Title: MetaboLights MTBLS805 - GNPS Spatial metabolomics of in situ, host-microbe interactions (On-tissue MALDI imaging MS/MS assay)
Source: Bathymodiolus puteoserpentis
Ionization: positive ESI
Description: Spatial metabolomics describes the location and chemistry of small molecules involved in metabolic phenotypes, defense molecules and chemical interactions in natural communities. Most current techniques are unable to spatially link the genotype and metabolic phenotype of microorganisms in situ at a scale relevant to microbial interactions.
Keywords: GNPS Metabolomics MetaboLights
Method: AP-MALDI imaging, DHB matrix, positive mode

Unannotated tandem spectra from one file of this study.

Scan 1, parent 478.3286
(478.3280,100);
(206.0551,10);
(459.5058,3);
(442.9320,3);
(383.2846,3);
(241.0339,3);
(239.0959,3);
(382.8366,3);
(376.0487,3);
(453.9819,3);
(225.7703,3);
(196.9482,3);
(178.8695,3);
(354.9348,3);
(285.9968,3);
(119.8609,3);
(197.1297,3);
(132.0037,2)

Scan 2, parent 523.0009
(184.0733,100);
(104.1077,71);
(467.8920,14);
(269.7595,13);
(410.0316,13);
(373.2304,13);
(306.8573,12);
(439.8243,12);
(246.8294,12);
(342.1413,12);
(229.7646,12);
(442.3518,12);
(186.1052,12);
(114.1195,12);
(226.8424,12);
(309.3233,11);
(110.8639,11);
(147.8151,11)

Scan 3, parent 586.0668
(449.0474,100);
(586.0666,71);
(313.0313,62);
(159.0055,53);
(295.0207,53);
(450.0504,30);
(571.1663,9);
(306.7149,9);
(333.3681,9);
(543.1408,9);
(368.9851,8);
(450.9767,8);
(524.1907,8);
(145.9990,8);
(441.0646,8);
(154.0822,8);
(558.2953,8);
(161.0228,8)

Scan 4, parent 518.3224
(518.3208,100);
(104.1077,75);
(459.2473,61);
(146.9821,20);
(460.2505,8);
(458.2351,5);
(479.6756,4);
(280.0018,4);
(111.0864,4);
(237.0261,3);
(457.4668,3);
(301.0420,3);
(334.1731,3);
(131.0720,3);
(479.8317,3);
(318.0182,3);
(264.7713,3);
(259.1182,3)

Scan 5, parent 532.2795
(532.2787,100);
(104.1077,22);
(473.2051,20);
(491.2194,7);
(473.2267,7);
(525.2939,6);
(499.6826,5);
(324.7076,5);
(426.2847,5);
(311.7704,5);
(311.9718,5);
(290.3579,5);
(206.1954,5);
(341.9745,5);
(132.9193,5);
(281.9439,5);
(279.8631,5);
(338.7248,5)

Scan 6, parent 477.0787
(477.0786,100);
(327.0466,55);
(355.2839,53);
(243.8656,49);
(332.8402,48);
(362.3728,48);
(162.1073,47);
(408.7681,47);
(441.5198,46);
(338.2146,46);
(414.9755,45);
(140.9179,45);
(228.0918,45);
(328.0179,44);
(272.2701,44);
(333.9258,44);
(112.9569,43);
(355.6536,43)

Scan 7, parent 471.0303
(335.0130,100);
(471.0289,72);
(198.9977,45)

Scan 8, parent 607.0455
(607.0450,100);
(471.0289,67);
(335.0129,47);
(198.9977,9);
(113.0897,8);
(592.5603,8);
(409.1810,7);
(284.0098,7);
(567.2827,7);
(601.0746,7);
(348.7614,7);
(203.9854,7);
(240.7805,7);
(320.7339,7);
(530.9951,7);
(571.2636,7);
(542.0629,6);
(411.0966,6)

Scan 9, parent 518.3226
(518.3206,100);
(104.1077,58);
(459.2470,55);
(458.2356,7);
(410.3906,6);
(103.0683,6);
(460.2499,5);
(334.0505,5);
(208.0810,5);
(352.0398,5);
(146.9821,5);
(258.7241,5);
(221.8765,5);
(112.8454,5);
(315.8932,5);
(412.9193,5);
(448.2325,5);
(132.1602,4)

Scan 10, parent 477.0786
(173.0210,100);
(477.0778,87);
(159.0054,75);
(417.2385,60);
(236.1890,59);
(301.2605,57);
(322.3741,57);
(403.2668,56);
(240.0800,53);
(389.7841,52);
(426.2669,51);
(318.1472,51);
(294.8555,47);
(204.1661,47);
(466.4888,47);
(361.0607,47);
(130.9069,45);
(251.1711,43)

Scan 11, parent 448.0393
(159.0054,100);
(176.0080,33);
(313.0310,10);
(350.3327,8);
(312.0233,8);
(238.7355,8);
(236.1889,7);
(386.0433,7);
(138.9814,7);
(260.1101,7);
(308.8157,7);
(151.0914,7);
(196.9424,7);
(155.0288,7);
(405.7759,7);
(131.9123,6);
(113.9205,6);
(165.9375,6)

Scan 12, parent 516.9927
(457.2317,100);
(104.1077,80);
(146.9821,34);
(458.2348,22);
(311.2574,17);
(380.9762,5);
(491.2157,5);
(357.8178,4);
(242.8606,4);
(336.6731,4);
(345.0601,4);
(362.6790,4);
(302.7842,4);
(149.8247,4);
(484.2918,4);
(156.8661,4);
(302.1914,4);
(444.6743,4)
